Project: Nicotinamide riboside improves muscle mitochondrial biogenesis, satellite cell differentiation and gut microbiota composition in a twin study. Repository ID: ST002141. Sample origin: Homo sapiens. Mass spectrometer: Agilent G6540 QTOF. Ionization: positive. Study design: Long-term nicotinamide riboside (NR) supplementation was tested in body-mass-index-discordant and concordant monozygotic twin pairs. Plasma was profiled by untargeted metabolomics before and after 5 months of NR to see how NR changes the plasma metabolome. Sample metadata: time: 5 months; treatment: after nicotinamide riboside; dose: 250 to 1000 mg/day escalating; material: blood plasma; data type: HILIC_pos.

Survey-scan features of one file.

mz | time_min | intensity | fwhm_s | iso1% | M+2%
537.534 | 5.17 | 6.5e2 | 14 | - | -
173.079 | 5.18 | 1.1e3 | 14 | - | -
707.488 | 5.18 | 5.9e2 | 4 | - | -
134.966 | 5.18 | 5.2e2 | 4 | - | -
308.293 | 5.19 | 7.0e2 | 27 | - | -
128.080 | 5.19 | 5.1e2 | 4 | - | -
659.511 | 5.19 | 4.0e2 | 10 | - | -
198.157 | 5.19 | 3.9e2 | 11 | - | -
570.458 | 5.20 | 1.4e3 | 32 | - | -
208.135 | 5.20 | 4.9e2 | 10 | - | -
435.321 | 5.21 | 5.6e2 | 12 | - | -
406.326 | 5.21 | 5.4e2 | 7 | - | -
204.132 | 5.21 | 4.6e2 | 7 | - | -
244.189 | 5.21 | 4.2e2 | 11 | - | -
513.422 | 5.21 | 4.0e2 | 4 | - | -
139.122 | 5.22 | 1.1e3 | 12 | - | -
272.233 | 5.22 | 5.7e2 | 6 | - | -
284.910 | 5.22 | 5.5e2 | 5 | - | -
311.314 | 5.22 | 4.7e2 | 7 | - | -
707.497 | 5.22 | 4.7e2 | 6 | - | -
565.568 | 5.22 | 3.8e2 | 4 | - | -
452.394 | 5.23 | 1.3e3 | 45 | - | -
250.177 | 5.23 | 7.4e2 | 15 | - | -
384.347 | 5.23 | 5.3e2 | 13 | - | -
407.332 | 5.23 | 4.4e2 | 4 | - | -
125.032 | 5.23 | 4.1e2 | 6 | - | -
285.295 | 5.23 | 4.1e2 | 8 | - | -
482.405 | 5.25 | 2.2e3 | 52 | - | -
205.067 | 5.25 | 1.2e3 | 3 | - | -
245.161 | 5.25 | 1.1e3 | 2 | - | -
157.134 | 5.26 | 7.1e2 | 9 | - | -
80.948 | 5.27 | 1.5e3 | 20 | - | -
82.944 | 5.27 | 6.2e2 | 6 | - | -
122.054 | 5.27 | 4.5e2 | 18 | - | -
408.311 | 5.27 | 3.9e2 | 6 | - | -
140.068 | 5.29 | 1.9e3 | 20 | - | -
497.424 | 5.29 | 5.0e2 | 45 | - | -
212.145 | 5.30 | 9.9e2 | 10 | - | -
114.055 | 5.31 | 6.4e2 | 3 | - | -
289.071 | 5.31 | 4.9e2 | 7 | - | -
705.579 | 5.31 | 3.8e2 | 7 | - | -
378.323 | 5.32 | 4.7e2 | 4 | - | -
381.341 | 5.32 | 4.7e2 | 15 | - | -
541.448 | 5.32 | 4.6e2 | 9 | - | -
415.054 | 5.32 | 4.6e2 | 3 | - | -
333.301 | 5.32 | 4.5e2 | 17 | - | -
123.044 | 5.33 | 2.3e3 | 3 | - | -
359.125 | 5.33 | 2.0e3 | 14 | 25 | -
266.171 | 5.33 | 8.7e2 | 3 | - | -
432.119 | 5.33 | 4.9e2 | 7 | - | -
416.145 | 5.34 | 1.1e3 | 6 | - | -
599.235 | 5.34 | 1.0e3 | 4 | - | -
386.124 | 5.34 | 9.0e2 | 6 | - | -
439.382 | 5.34 | 7.7e2 | 60 | - | -
79.989 | 5.34 | 7.7e2 | 17 | - | -
145.097 | 5.34 | 7.0e2 | 10 | - | -
330.097 | 5.34 | 6.4e2 | 7 | - | -
472.169 | 5.34 | 5.7e2 | 4 | - | -
284.005 | 5.34 | 4.8e2 | 2 | - | -
265.116 | 5.34 | 4.6e2 | 14 | - | -
425.364 | 5.34 | 3.9e2 | 7 | - | -
457.157 | 5.35 | 5.9e2 | 12 | - | -
702.536 | 5.35 | 3.8e2 | 9 | - | -
600.468 | 5.36 | 7.6e2 | 4 | - | -
148.098 | 5.36 | 4.5e2 | 10 | - | -
222.113 | 5.37 | 1.2e3 | 12 | - | -
267.176 | 5.37 | 4.7e2 | 7 | - | -
184.144 | 5.37 | 4.6e2 | 10 | - | -
457.163 | 5.37 | 4.2e2 | 5 | - | -
211.070 | 5.38 | 7.7e2 | 3 | - | -
406.329 | 5.39 | 1.0e3 | 15 | - | -
450.319 | 5.39 | 6.5e2 | 24 | - | -
227.174 | 5.39 | 6.3e2 | 12 | - | -
334.139 | 5.39 | 6.2e2 | 15 | - | -
150.112 | 5.39 | 5.8e2 | 26 | - | -
351.328 | 5.39 | 4.4e2 | 13 | - | -
322.288 | 5.40 | 4.2e2 | 5 | - | -
367.143 | 5.41 | 1.1e3 | 11 | - | -
288.088 | 5.41 | 8.3e2 | 10 | - | -
143.081 | 5.41 | 8.3e2 | 3 | - | -
109.076 | 5.41 | 7.1e2 | 15 | - | -
128.082 | 5.41 | 5.2e2 | 8 | - | -
157.170 | 5.41 | 4.3e2 | 6 | - | -
413.267 | 5.42 | 2.1e3 | 20 | 34 | -
193.144 | 5.42 | 8.1e2 | 16 | - | -
240.096 | 5.42 | 7.8e2 | 2 | - | -
212.143 | 5.42 | 7.2e2 | 3 | - | -
376.306 | 5.42 | 5.9e2 | 6 | - | -
266.223 | 5.42 | 5.9e2 | 7 | - | -
212.175 | 5.42 | 5.4e2 | 12 | - | -
362.329 | 5.42 | 4.8e2 | 7 | - | -
336.313 | 5.42 | 4.7e2 | 21 | - | -
472.174 | 5.42 | 4.1e2 | 6 | - | -
584.472 | 5.43 | 6.1e2 | 36 | - | -
209.138 | 5.43 | 5.3e2 | 5 | - | -
241.130 | 5.44 | 1.4e3 | 3 | - | -
266.174 | 5.44 | 1.2e3 | 13 | - | -
224.095 | 5.44 | 5.9e2 | 12 | - | -
244.078 | 5.44 | 5.5e2 | 7 | - | -
386.125 | 5.45 | 9.4e2 | 14 | - | -
174.125 | 5.45 | 6.1e2 | 15 | - | -
272.235 | 5.45 | 5.7e2 | 8 | - | -
188.103 | 5.45 | 4.9e2 | 5 | - | -
628.498 | 5.45 | 4.0e2 | 29 | - | -
180.087 | 5.46 | 1.8e3 | 13 | - | -
391.102 | 5.46 | 1.8e3 | 9 | - | -
685.436 | 5.46 | 1.2e3 | 19 | - | -
265.023 | 5.46 | 5.3e2 | 9 | - | -
196.145 | 5.46 | 4.5e2 | 10 | - | -
105.075 | 5.46 | 4.3e2 | 6 | - | -
537.533 | 5.46 | 4.2e2 | 10 | - | -
152.071 | 5.47 | 8.5e2 | 3 | - | -
142.097 | 5.47 | 7.9e2 | 11 | - | -
559.520 | 5.47 | 7.3e2 | 6 | - | -
501.199 | 5.48 | 1.5e3 | 20 | - | -
199.102 | 5.49 | 7.8e2 | 5 | - | -
155.082 | 5.49 | 7.8e2 | 6 | - | -
211.049 | 5.49 | 6.7e2 | 3 | - | -
198.159 | 5.49 | 5.9e2 | 8 | - | -
217.057 | 5.49 | 5.4e2 | 2 | - | -
390.106 | 5.49 | 5.1e2 | 7 | - | -
165.111 | 5.49 | 5.0e2 | 34 | - | -
599.239 | 5.49 | 4.9e2 | 5 | - | -
615.488 | 5.49 | 3.9e2 | 24 | - | -
145.098 | 5.50 | 1.4e3 | 5 | - | -
375.138 | 5.50 | 1.1e3 | 3 | - | -
407.076 | 5.50 | 8.3e2 | 3 | - | -
145.050 | 5.50 | 5.2e2 | 10 | - | -
394.162 | 5.50 | 5.0e2 | 7 | - | -
211.068 | 5.50 | 4.4e2 | 6 | - | -
322.282 | 5.50 | 4.2e2 | 7 | - | -
208.116 | 5.50 | 4.0e2 | 6 | - | -
82.945 | 5.51 | 7.3e2 | 10 | - | -
223.155 | 5.51 | 7.1e2 | 11 | - | -
244.080 | 5.51 | 5.5e2 | 4 | - | -
202.069 | 5.51 | 5.4e2 | 7 | - | -
208.133 | 5.52 | 9.0e2 | 15 | - | -
138.057 | 5.52 | 6.3e2 | 10 | - | -
148.095 | 5.52 | 5.7e2 | 5 | - | -
289.070 | 5.52 | 5.3e2 | 8 | - | -
157.134 | 5.52 | 4.8e2 | 12 | - | -
146.081 | 5.52 | 4.5e2 | 3 | - | -
413.084 | 5.53 | 1.4e3 | 15 | - | -
388.357 | 5.53 | 4.9e2 | 6 | - | -
281.197 | 5.53 | 4.9e2 | 13 | - | -
407.332 | 5.53 | 4.8e2 | 6 | - | -
417.149 | 5.53 | 4.7e2 | 9 | - | -
242.222 | 5.53 | 4.5e2 | 6 | - | -
569.383 | 5.53 | 4.5e2 | 14 | - | -
161.092 | 5.54 | 1.7e3 | 4 | - | -
56.049 | 5.54 | 1.0e3 | 18 | - | -
183.075 | 5.54 | 8.8e2 | 2 | - | -
250.179 | 5.54 | 7.5e2 | 20 | - | -
316.322 | 5.54 | 6.0e2 | 6 | - | -
686.439 | 5.54 | 5.7e2 | 13 | - | -
300.204 | 5.54 | 4.9e2 | 3 | - | -
173.129 | 5.55 | 7.2e2 | 4 | - | -
256.176 | 5.55 | 6.3e2 | 7 | - | -
378.327 | 5.55 | 5.8e2 | 4 | - | -
187.058 | 5.56 | 5.2e2 | 10 | - | -
391.340 | 5.56 | 4.7e2 | 20 | - | -
295.211 | 5.57 | 7.7e2 | 42 | - | -
469.392 | 5.57 | 5.5e2 | 24 | - | -
196.124 | 5.57 | 5.5e2 | 7 | - | -
453.393 | 5.57 | 5.2e2 | 18 | - | -
171.184 | 5.57 | 5.0e2 | 4 | - | -
244.192 | 5.57 | 4.3e2 | 13 | - | -
599.231 | 5.58 | 5.7e2 | 5 | - | -
378.320 | 5.58 | 5.6e2 | 5 | - | -
422.011 | 5.58 | 5.5e2 | 2 | - | -
670.273 | 5.58 | 4.9e2 | 6 | - | -
311.313 | 5.58 | 4.5e2 | 16 | - | -
231.084 | 5.58 | 4.1e2 | 6 | - | -
185.959 | 5.58 | 4.0e2 | 4 | - | -
148.003 | 5.59 | 2.1e3 | 3 | - | -
817.040 | 5.59 | 1.8e3 | 4 | - | -
545.031 | 5.59 | 1.8e3 | 2 | - | -
839.023 | 5.59 | 1.4e3 | 2 | - | -
382.380 | 5.59 | 1.2e3 | 6 | - | -
143.049 | 5.59 | 8.8e2 | 3 | - | -
567.012 | 5.59 | 8.5e2 | 3 | - | -
223.153 | 5.59 | 7.3e2 | 4 | - | -
400.030 | 5.59 | 6.1e2 | 2 | - | -
160.097 | 5.59 | 4.9e2 | 13 | - | -
189.088 | 5.59 | 4.8e2 | 6 | - | -
312.329 | 5.59 | 4.1e2 | 4 | - | -
278.126 | 5.60 | 2.1e3 | 3 | - | -
294.999 | 5.60 | 1.9e3 | 3 | - | -
316.982 | 5.60 | 1.7e3 | 4 | - | -
463.979 | 5.60 | 1.3e3 | 3 | - | -
128.017 | 5.60 | 6.9e2 | 2 | - | -
227.174 | 5.60 | 6.7e2 | 3 | - | -
383.392 | 5.60 | 5.3e2 | 7 | - | -
610.972 | 5.60 | 5.3e2 | 3 | - | -
707.491 | 5.60 | 5.2e2 | 5 | - | -
336.317 | 5.60 | 4.4e2 | 6 | - | -
757.972 | 5.60 | 4.3e2 | 2 | - | -
58.064 | 5.60 | 4.3e2 | 4 | - | -
441.997 | 5.61 | 1.7e3 | 3 | - | -
277.089 | 5.61 | 9.3e2 | 3 | - | -
196.150 | 5.61 | 4.0e2 | 5 | - | -
309.226 | 5.62 | 7.1e2 | 8 | - | -
351.326 | 5.62 | 4.4e2 | 9 | - | -
89.059 | 5.63 | 4.9e2 | 5 | - | -
365.346 | 5.64 | 4.5e2 | 6 | - | -
227.177 | 5.64 | 4.3e2 | 5 | - | -
266.222 | 5.64 | 3.9e2 | 12 | - | -
173.079 | 5.65 | 1.5e3 | 7 | - | -
230.096 | 5.65 | 6.4e2 | 3 | - | -
284.909 | 5.65 | 5.2e2 | 3 | - | -
125.032 | 5.65 | 4.1e2 | 4 | - | -
90.976 | 5.66 | 1.8e3 | 4 | - | -
199.129 | 5.66 | 1.7e3 | 6 | - | -
413.266 | 5.66 | 1.7e3 | 4 | - | -
360.323 | 5.66 | 1.1e3 | 2 | - | -
216.922 | 5.66 | 7.4e2 | 2 | - | -
498.903 | 5.66 | 7.1e2 | 2 | - | -
193.143 | 5.66 | 6.8e2 | 22 | - | -
217.105 | 5.66 | 6.3e2 | 3 | - | -
195.184 | 5.66 | 5.0e2 | 6 | - | -
339.038 | 5.66 | 4.8e2 | 5 | - | -
134.966 | 5.66 | 4.4e2 | 24 | - | -
158.964 | 5.67 | 1.8e3 | 4 | - | -
294.940 | 5.67 | 1.6e3 | 2 | - | -
144.063 | 5.67 | 1.4e3 | 3 | - | -
203.055 | 5.67 | 1.1e3 | 4 | - | -
80.947 | 5.67 | 4.9e2 | 16 | - | -
157.133 | 5.67 | 4.3e2 | 4 | - | -
239.149 | 5.68 | 9.9e2 | 10 | - | -
361.020 | 5.68 | 6.2e2 | 3 | - | -
317.056 | 5.68 | 5.3e2 | 13 | - | -
133.982 | 5.68 | 4.9e2 | 6 | - | -
201.122 | 5.68 | 4.5e2 | 3 | - | -
90.055 | 5.69 | 1.9e3 | 2 | - | -
203.103 | 5.69 | 8.3e2 | 3 | - | -
281.195 | 5.69 | 5.8e2 | 12 | - | -
132.102 | 5.70 | 1.4e3 | 7 | - | -
145.077 | 5.70 | 4.4e2 | 6 | - | -
526.431 | 5.71 | 1.9e3 | 90 | - | -
424.363 | 5.71 | 1.4e3 | 123 | - | -
600.469 | 5.71 | 6.0e2 | 18 | - | -
336.314 | 5.71 | 5.1e2 | 4 | - | -
644.494 | 5.71 | 4.4e2 | 9 | - | -
211.143 | 5.72 | 4.8e2 | 4 | - | -
784.526 | 5.73 | 9.8e2 | 6 | 43 | -
179.127 | 5.73 | 6.1e2 | 6 | - | -
378.325 | 5.73 | 3.8e2 | 4 | - | -
438.379 | 5.74 | 2.3e3 | 132 | - | -
556.441 | 5.74 | 9.5e2 | 16 | - | -
124.086 | 5.75 | 2.2e3 | 15 | - | -
56.049 | 5.75 | 1.4e3 | 5 | - | -
243.287 | 5.75 | 7.3e2 | 10 | - | -
351.330 | 5.75 | 4.5e2 | 10 | - | -
148.096 | 5.76 | 7.8e2 | 9 | - | -
527.435 | 5.76 | 6.7e2 | 38 | - | -
336.311 | 5.76 | 5.6e2 | 4 | - | -
168.123 | 5.77 | 1.1e3 | 43 | - | -
223.154 | 5.77 | 1.0e3 | 23 | - | -
136.047 | 5.78 | 1.2e3 | 2 | - | -
664.457 | 5.78 | 6.1e2 | 17 | - | -
469.396 | 5.78 | 4.8e2 | 4 | - | -
229.199 | 5.78 | 3.9e2 | 10 | - | -
159.113 | 5.79 | 1.7e3 | 2 | - | -
350.326 | 5.79 | 1.4e3 | 49 | - | -
259.093 | 5.79 | 1.1e3 | 4 | - | -
208.133 | 5.79 | 7.5e2 | 15 | - | -
306.001 | 5.79 | 7.2e2 | 3 | - | -
145.984 | 5.79 | 5.1e2 | 11 | - | -
333.300 | 5.79 | 4.9e2 | 5 | - | -
282.280 | 5.79 | 4.8e2 | 12 | - | -
231.084 | 5.80 | 4.7e2 | 8 | - | -
615.485 | 5.81 | 4.4e2 | 16 | - | -
171.150 | 5.81 | 4.0e2 | 12 | - | -
157.170 | 5.82 | 1.7e3 | 31 | - | -
203.102 | 5.82 | 6.0e2 | 6 | - | -
428.383 | 5.82 | 5.9e2 | 8 | - | -
247.138 | 5.82 | 4.9e2 | 2 | - | -
180.088 | 5.84 | 9.5e2 | 13 | - | -
138.058 | 5.84 | 9.4e2 | 6 | - | -
187.057 | 5.84 | 4.8e2 | 4 | - | -
427.390 | 5.85 | 1.2e3 | 3 | - | -
86.060 | 5.85 | 1.2e3 | 2 | - | -
394.167 | 5.85 | 8.1e2 | 6 | - | -
203.064 | 5.85 | 6.1e2 | 7 | - | -
162.076 | 5.85 | 5.6e2 | 5 | - | -
156.111 | 5.85 | 4.7e2 | 11 | - | -
167.013 | 5.85 | 4.2e2 | 8 | - | -
212.146 | 5.86 | 9.4e2 | 45 | - | -
199.127 | 5.86 | 7.9e2 | 6 | - | -
752.499 | 5.86 | 7.3e2 | 3 | - | -
184.144 | 5.86 | 6.7e2 | 3 | - | -
114.055 | 5.86 | 5.7e2 | 5 | - | -
128.082 | 5.86 | 4.3e2 | 6 | - | -
224.175 | 5.86 | 4.1e2 | 7 | - | -
174.123 | 5.86 | 4.0e2 | 4 | - | -
226.161 | 5.87 | 7.6e2 | 9 | - | -
707.491 | 5.87 | 5.1e2 | 14 | - | -
453.398 | 5.87 | 4.5e2 | 28 | - | -
181.170 | 5.87 | 4.2e2 | 5 | - | -
256.174 | 5.88 | 7.5e2 | 14 | - | -
111.056 | 5.88 | 4.9e2 | 13 | - | -
708.497 | 5.88 | 4.8e2 | 4 | - | -
198.087 | 5.89 | 1.3e3 | 2 | - | -
213.122 | 5.89 | 1.2e3 | 4 | - | -
173.029 | 5.90 | 1.2e3 | 2 | - | -
364.342 | 5.90 | 8.4e2 | 31 | 36 | -
791.510 | 5.90 | 7.0e2 | 3 | - | -
266.221 | 5.90 | 4.9e2 | 9 | - | -
230.150 | 5.90 | 4.8e2 | 3 | - | -
381.334 | 5.90 | 4.4e2 | 3 | - | -
512.415 | 5.91 | 1.2e3 | 38 | - | -
151.048 | 5.91 | 8.4e2 | 2 | - | -
239.150 | 5.91 | 8.0e2 | 9 | - | -
209.137 | 5.91 | 6.3e2 | 24 | - | -
322.285 | 5.91 | 6.0e2 | 13 | - | -
145.075 | 5.91 | 4.4e2 | 12 | - | -
243.205 | 5.91 | 4.0e2 | 9 | - | -
247.093 | 5.92 | 2.3e3 | 2 | - | -
58.065 | 5.92 | 6.3e2 | 4 | - | -
702.533 | 5.92 | 4.9e2 | 20 | - | -
565.566 | 5.92 | 4.4e2 | 27 | - | -
116.070 | 5.93 | 1.1e3 | 7 | - | -
146.080 | 5.94 | 9.9e2 | 3 | - | -
136.112 | 5.94 | 7.4e2 | 7 | - | -
195.185 | 5.94 | 5.3e2 | 9 | - | -
409.370 | 5.94 | 4.2e2 | 17 | - | -
300.199 | 5.94 | 4.1e2 | 8 | - | -
261.144 | 5.95 | 9.0e2 | 3 | - | -
513.419 | 5.95 | 5.1e2 | 20 | - | -
148.096 | 5.96 | 8.5e2 | 5 | - | -
244.192 | 5.96 | 7.2e2 | 5 | - | -
189.086 | 5.96 | 6.4e2 | 20 | - | -
330.240 | 5.96 | 5.7e2 | 2 | - | -
157.133 | 5.97 | 4.8e2 | 14 | - | -
171.076 | 5.98 | 1.3e3 | 6 | - | -
176.102 | 5.98 | 9.9e2 | 4 | - | -
162.074 | 5.98 | 6.4e2 | 4 | - | -
142.097 | 5.98 | 5.7e2 | 12 | - | -
416.148 | 5.98 | 4.5e2 | 6 | - | -
707.485 | 5.98 | 4.3e2 | 4 | - | -
196.126 | 5.98 | 4.1e2 | 15 | - | -
469.391 | 5.98 | 3.9e2 | 12 | - | -
161.092 | 5.98 | 3.8e2 | 4 | - | -
56.049 | 5.99 | 2.3e3 | 3 | - | -
164.029 | 5.99 | 2.2e3 | 4 | - | -
237.170 | 5.99 | 1.1e3 | 42 | - | -
119.089 | 5.99 | 1.1e3 | 13 | - | -
572.235 | 5.99 | 5.3e2 | 4 | - | -
182.985 | 5.99 | 4.5e2 | 6 | - | -
216.969 | 5.99 | 3.9e2 | 4 | - | -
228.196 | 6.00 | 2.2e3 | 27 | - | -
150.113 | 6.00 | 9.8e2 | 10 | - | -
244.190 | 6.00 | 7.2e2 | 4 | - | -
197.089 | 6.00 | 5.0e2 | 6 | - | -
226.182 | 6.01 | 5.1e2 | 7 | - | -
363.310 | 6.01 | 4.0e2 | 20 | - | -
133.084 | 6.02 | 4.0e2 | 4 | - | -
436.342 | 6.03 | 6.3e2 | 12 | - | -
312.327 | 6.03 | 6.2e2 | 9 | - | -
199.145 | 6.03 | 5.8e2 | 4 | - | -
156.113 | 6.03 | 5.2e2 | 6 | - | -
295.207 | 6.03 | 4.8e2 | 6 | - | -
143.118 | 6.04 | 8.1e2 | 7 | - | -
161.092 | 6.04 | 6.0e2 | 4 | - | -
679.512 | 6.04 | 5.2e2 | 13 | - | -
80.947 | 6.04 | 4.5e2 | 4 | - | -
203.064 | 6.04 | 4.2e2 | 4 | - | -
114.066 | 6.04 | 4.1e2 | 7 | - | -
198.160 | 6.05 | 1.0e3 | 14 | - | -
377.326 | 6.05 | 7.0e2 | 7 | - | -
336.321 | 6.05 | 5.5e2 | 3 | - | -
195.185 | 6.05 | 4.5e2 | 13 | - | -
229.198 | 6.05 | 4.1e2 | 9 | - | -
105.042 | 6.05 | 3.9e2 | 6 | - | -
391.343 | 6.05 | 3.8e2 | 4 | - | -
227.174 | 6.06 | 9.8e2 | 5 | - | -
123.055 | 6.06 | 5.5e2 | 10 | - | -
311.316 | 6.06 | 5.3e2 | 5 | - | -
333.300 | 6.06 | 4.4e2 | 6 | - | -
312.362 | 6.06 | 4.0e2 | 9 | - | -
262.129 | 6.07 | 6.6e2 | 3 | - | -
707.493 | 6.07 | 5.7e2 | 13 | - | -
675.677 | 6.07 | 5.1e2 | 5 | - | -
216.969 | 6.07 | 3.8e2 | 6 | - | -
237.233 | 6.08 | 7.4e2 | 7 | - | -
309.223 | 6.08 | 4.0e2 | 4 | - | -
614.483 | 6.09 | 9.6e2 | 23 | - | -
664.456 | 6.09 | 6.8e2 | 12 | - | -
199.130 | 6.10 | 7.7e2 | 13 | - | -
537.535 | 6.10 | 7.4e2 | 26 | - | -
223.989 | 6.10 | 5.7e2 | 5 | - | -
210.160 | 6.10 | 5.7e2 | 19 | - | -
176.102 | 6.10 | 5.3e2 | 4 | - | -
90.935 | 6.10 | 5.3e2 | 10 | - | -
272.232 | 6.10 | 5.2e2 | 46 | - | -
167.012 | 6.10 | 4.6e2 | 7 | - | -
138.056 | 6.10 | 4.0e2 | 9 | - | -
469.393 | 6.10 | 3.9e2 | 10 | - | -
541.450 | 6.10 | 3.9e2 | 7 | - | -
435.322 | 6.11 | 6.9e2 | 29 | - | -
